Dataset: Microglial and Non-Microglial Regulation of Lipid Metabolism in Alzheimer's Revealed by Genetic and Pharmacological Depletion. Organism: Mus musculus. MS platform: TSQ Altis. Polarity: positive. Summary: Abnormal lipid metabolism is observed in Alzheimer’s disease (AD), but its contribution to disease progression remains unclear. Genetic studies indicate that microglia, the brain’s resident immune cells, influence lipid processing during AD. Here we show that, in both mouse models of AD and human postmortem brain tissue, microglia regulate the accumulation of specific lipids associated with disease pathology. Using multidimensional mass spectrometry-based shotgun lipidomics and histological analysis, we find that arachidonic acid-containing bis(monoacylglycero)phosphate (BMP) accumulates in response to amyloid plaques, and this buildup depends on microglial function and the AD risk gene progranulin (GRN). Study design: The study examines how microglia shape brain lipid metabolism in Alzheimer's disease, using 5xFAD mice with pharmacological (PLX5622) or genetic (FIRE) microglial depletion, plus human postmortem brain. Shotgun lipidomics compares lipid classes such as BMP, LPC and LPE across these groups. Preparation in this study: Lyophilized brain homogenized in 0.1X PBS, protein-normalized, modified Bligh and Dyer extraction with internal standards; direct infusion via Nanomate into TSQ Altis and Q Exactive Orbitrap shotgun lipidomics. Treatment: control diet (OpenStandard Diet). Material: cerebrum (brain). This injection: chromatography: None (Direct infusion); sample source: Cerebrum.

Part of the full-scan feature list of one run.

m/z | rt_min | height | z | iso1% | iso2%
558.8 | 9.31 | 2.0e5 | - | - | -
452.1 | 9.31 | 2.0e5 | - | - | -
659.4 | 9.31 | 2.0e5 | - | - | -
642.3 | 9.31 | 1.9e5 | - | - | -
930.7 | 9.31 | 1.9e5 | - | - | -
613.4 | 9.33 | 2.2e5 | - | - | -
976.6 | 9.33 | 2.0e5 | - | - | -
875.7 | 9.33 | 1.9e5 | - | - | -
946.6 | 9.33 | 1.9e5 | - | - | -
925.4 | 9.33 | 1.8e5 | - | - | -
966.5 | 9.33 | 1.4e5 | - | - | -
917.2 | 9.33 | 1.3e5 | - | - | -
938.7 | 9.35 | 2.1e5 | - | - | -
910.6 | 9.35 | 1.9e5 | - | - | -
522.9 | 9.35 | 1.9e5 | - | - | -
987.6 | 9.35 | 1.7e5 | - | - | -
663.0 | 9.35 | 1.6e5 | - | - | -
598.2 | 9.35 | 1.6e5 | - | - | -
534.3 | 9.37 | 1.9e5 | - | - | -
576.8 | 9.37 | 1.9e5 | - | - | -
614.8 | 9.37 | 1.9e5 | - | - | -
898.1 | 9.37 | 1.9e5 | - | - | -
493.2 | 9.37 | 1.9e5 | - | - | -
949.7 | 9.37 | 1.7e5 | - | - | -
704.5 | 9.37 | 1.6e5 | - | - | -
450.3 | 9.37 | 1.5e5 | - | - | -
445.6 | 9.37 | 1.4e5 | - | - | -
638.4 | 9.39 | 1.9e5 | - | - | -
556.4 | 9.39 | 1.8e5 | - | - | -
655.1 | 9.39 | 1.8e5 | - | - | -
961.3 | 9.39 | 1.7e5 | - | - | -
954.6 | 9.39 | 1.6e5 | - | - | -
580.9 | 9.39 | 1.5e5 | - | - | -
440.2 | 9.39 | 1.3e5 | - | - | -
402.2 | 9.39 | 1.2e5 | - | - | -
716.0 | 9.41 | 1.8e5 | - | - | -
962.5 | 9.41 | 1.7e5 | - | - | -
944.4 | 9.41 | 1.7e5 | - | - | -
974.5 | 9.41 | 1.6e5 | - | - | -
958.5 | 9.41 | 1.4e5 | - | - | -
470.9 | 9.44 | 2.1e5 | - | - | -
538.3 | 9.44 | 2.0e5 | - | - | -
628.4 | 9.44 | 2.0e5 | - | - | -
923.6 | 9.44 | 1.9e5 | - | - | -
600.8 | 9.44 | 1.8e5 | - | - | -
661.0 | 9.44 | 1.8e5 | - | - | -
665.4 | 9.44 | 1.8e5 | - | - | -
642.8 | 9.44 | 1.7e5 | - | - | -
586.5 | 9.44 | 1.7e5 | - | - | -
980.7 | 9.44 | 1.6e5 | - | - | -
967.6 | 9.44 | 1.4e5 | - | - | -
589.7 | 9.46 | 2.2e5 | - | - | -
469.1 | 9.46 | 2.0e5 | - | - | -
686.2 | 9.46 | 2.0e5 | - | - | -
903.7 | 9.46 | 1.7e5 | - | - | -
455.1 | 9.46 | 1.7e5 | - | - | -
606.3 | 9.46 | 1.7e5 | - | - | -
981.6 | 9.46 | 1.7e5 | - | - | -
982.7 | 9.46 | 1.7e5 | - | - | -
544.0 | 9.46 | 1.5e5 | - | - | -
917.8 | 9.46 | 1.4e5 | - | - | -
448.3 | 9.48 | 1.8e5 | - | - | -
592.3 | 9.50 | 1.9e5 | - | - | -
928.5 | 9.50 | 1.8e5 | - | - | -
986.7 | 9.50 | 1.4e5 | - | - | -
957.7 | 9.50 | 1.4e5 | - | - | -
484.2 | 9.50 | 1.3e5 | - | - | -
932.6 | 9.52 | 2.2e5 | 1 | 73 | -
546.3 | 9.52 | 1.9e5 | - | - | -
557.8 | 9.52 | 1.8e5 | - | - | -
590.6 | 9.52 | 1.7e5 | - | - | -
988.7 | 9.52 | 1.7e5 | - | - | -
554.8 | 9.52 | 1.6e5 | - | - | -
914.3 | 9.54 | 1.9e5 | - | - | -
686.6 | 9.54 | 1.9e5 | - | - | -
473.3 | 9.54 | 1.8e5 | - | - | -
922.6 | 9.54 | 1.8e5 | - | - | -
921.7 | 9.54 | 1.5e5 | - | - | -
559.4 | 9.57 | 2.1e5 | - | - | -
943.5 | 9.57 | 2.0e5 | - | - | -
618.9 | 9.57 | 2.0e5 | - | - | -
381.1 | 9.57 | 1.9e5 | - | - | -
616.5 | 9.57 | 1.9e5 | - | - | -
597.8 | 9.57 | 1.9e5 | - | - | -
929.4 | 9.57 | 1.8e5 | - | - | -
587.7 | 9.57 | 1.7e5 | - | - | -
968.5 | 9.57 | 1.6e5 | - | - | -
606.9 | 9.57 | 1.6e5 | - | - | -
518.3 | 9.57 | 1.5e5 | - | - | -
468.3 | 9.57 | 1.5e5 | - | - | -
390.2 | 9.57 | 1.3e5 | - | - | -
611.3 | 9.59 | 2.1e5 | - | - | -
927.5 | 9.59 | 1.8e5 | - | - | -
924.6 | 9.59 | 1.8e5 | 1 | 78 | -
530.7 | 9.59 | 1.8e5 | - | - | -
568.4 | 9.59 | 1.8e5 | - | - | -
634.3 | 9.59 | 1.7e5 | - | - | -
671.7 | 9.59 | 1.7e5 | - | - | -
470.2 | 9.59 | 1.3e5 | - | - | -
629.2 | 9.61 | 2.1e5 | - | - | -
881.2 | 9.61 | 2.1e5 | - | - | -
963.6 | 9.61 | 1.6e5 | - | - | -
478.2 | 9.61 | 1.5e5 | - | - | -
656.4 | 9.63 | 1.9e5 | - | - | -
980.7 | 9.63 | 1.8e5 | - | - | -
660.4 | 9.63 | 1.7e5 | - | - | -
418.2 | 9.63 | 1.7e5 | - | - | -
961.6 | 9.63 | 1.6e5 | - | - | -
975.3 | 9.63 | 1.6e5 | - | - | -
644.1 | 9.63 | 1.6e5 | - | - | -
657.2 | 9.63 | 1.5e5 | - | - | -
358.2 | 9.63 | 1.4e5 | - | - | -
426.2 | 9.65 | 2.1e5 | - | - | -
720.0 | 9.65 | 2.1e5 | - | - | -
544.3 | 9.65 | 2.0e5 | - | - | -
618.5 | 9.65 | 2.0e5 | - | - | -
630.5 | 9.65 | 2.0e5 | - | - | -
513.3 | 9.65 | 2.0e5 | - | - | -
398.2 | 9.65 | 1.5e5 | - | - | -
567.6 | 9.67 | 1.8e5 | - | - | -
406.3 | 9.67 | 1.7e5 | - | - | -
972.5 | 9.67 | 1.6e5 | - | - | -
666.4 | 9.67 | 1.5e5 | - | - | -
946.7 | 9.70 | 2.2e5 | - | - | -
427.2 | 9.70 | 2.1e5 | - | - | -
401.2 | 9.70 | 2.0e5 | - | - | -
635.4 | 9.70 | 1.9e5 | - | - | -
620.2 | 9.70 | 1.6e5 | - | - | -
969.5 | 9.70 | 1.6e5 | - | - | -
960.9 | 9.70 | 1.6e5 | - | - | -
497.2 | 9.70 | 1.6e5 | - | - | -
636.4 | 9.70 | 1.6e5 | - | - | -
971.5 | 9.70 | 1.5e5 | - | - | -
360.2 | 9.72 | 2.1e5 | - | - | -
471.2 | 9.72 | 2.0e5 | - | - | -
732.8 | 9.72 | 2.0e5 | - | - | -
413.2 | 9.72 | 1.9e5 | - | - | -
976.5 | 9.72 | 1.8e5 | - | - | -
706.1 | 9.72 | 1.7e5 | - | - | -
626.4 | 9.72 | 1.6e5 | - | - | -
557.8 | 9.72 | 1.5e5 | - | - | -
556.9 | 9.74 | 2.1e5 | - | - | -
619.3 | 9.74 | 2.1e5 | - | - | -
514.3 | 9.74 | 2.1e5 | - | - | -
464.2 | 9.74 | 1.8e5 | - | - | -
588.4 | 9.74 | 1.8e5 | - | - | -
643.3 | 9.74 | 1.6e5 | - | - | -
482.2 | 9.74 | 1.5e5 | - | - | -
875.5 | 9.76 | 2.1e5 | - | - | -
702.5 | 9.76 | 2.0e5 | - | - | -
615.0 | 9.76 | 2.0e5 | - | - | -
483.2 | 9.76 | 1.9e5 | - | - | -
997.5 | 9.76 | 1.8e5 | - | - | -
365.6 | 9.76 | 1.6e5 | - | - | -
448.2 | 9.76 | 1.4e5 | - | - | -
458.2 | 9.76 | 1.4e5 | - | - | -
476.3 | 9.76 | 1.3e5 | - | - | -
873.5 | 9.78 | 2.1e5 | - | - | -
585.5 | 9.78 | 2.0e5 | - | - | -
678.6 | 9.78 | 1.9e5 | - | - | -
951.6 | 9.78 | 1.9e5 | 1 | 83 | -
392.2 | 9.78 | 1.8e5 | - | - | -
475.3 | 9.78 | 1.8e5 | - | - | -
689.8 | 9.80 | 2.2e5 | - | - | -
583.3 | 9.80 | 2.1e5 | - | - | -
555.3 | 9.80 | 2.1e5 | - | - | -
511.2 | 9.80 | 2.1e5 | - | - | -
621.7 | 9.80 | 1.9e5 | - | - | -
993.5 | 9.80 | 1.8e5 | - | - | -
564.0 | 9.80 | 1.8e5 | - | - | -
420.2 | 9.80 | 1.8e5 | - | - | -
678.0 | 9.80 | 1.7e5 | - | - | -
955.4 | 9.80 | 1.7e5 | - | - | -
999.3 | 9.80 | 1.6e5 | - | - | -
919.5 | 9.80 | 1.6e5 | - | - | -
613.2 | 9.83 | 2.2e5 | - | - | -
941.1 | 9.83 | 1.5e5 | - | - | -
454.2 | 9.83 | 1.3e5 | - | - | -
472.3 | 9.85 | 1.7e5 | - | - | -
390.2 | 9.85 | 1.4e5 | - | - | -
729.1 | 9.87 | 2.1e5 | - | - | -
627.6 | 9.87 | 2.1e5 | - | - | -
939.4 | 9.87 | 2.0e5 | - | - | -
578.4 | 9.87 | 2.0e5 | - | - | -
658.6 | 9.87 | 1.9e5 | - | - | -
639.6 | 9.87 | 1.8e5 | - | - | -
478.2 | 9.87 | 1.7e5 | - | - | -
980.3 | 9.87 | 1.5e5 | - | - | -
998.2 | 9.89 | 2.0e5 | - | - | -
905.7 | 9.89 | 2.0e5 | - | - | -
937.5 | 9.89 | 1.9e5 | - | - | -
556.3 | 9.89 | 1.8e5 | - | - | -
612.4 | 9.89 | 1.6e5 | - | - | -
480.3 | 9.89 | 1.4e5 | - | - | -
370.2 | 9.89 | 1.2e5 | - | - | -
902.6 | 9.91 | 2.1e5 | - | - | -
558.5 | 9.91 | 2.1e5 | - | - | -
718.8 | 9.91 | 2.0e5 | - | - | -
469.3 | 9.91 | 1.9e5 | - | - | -
562.4 | 9.91 | 1.7e5 | - | - | -
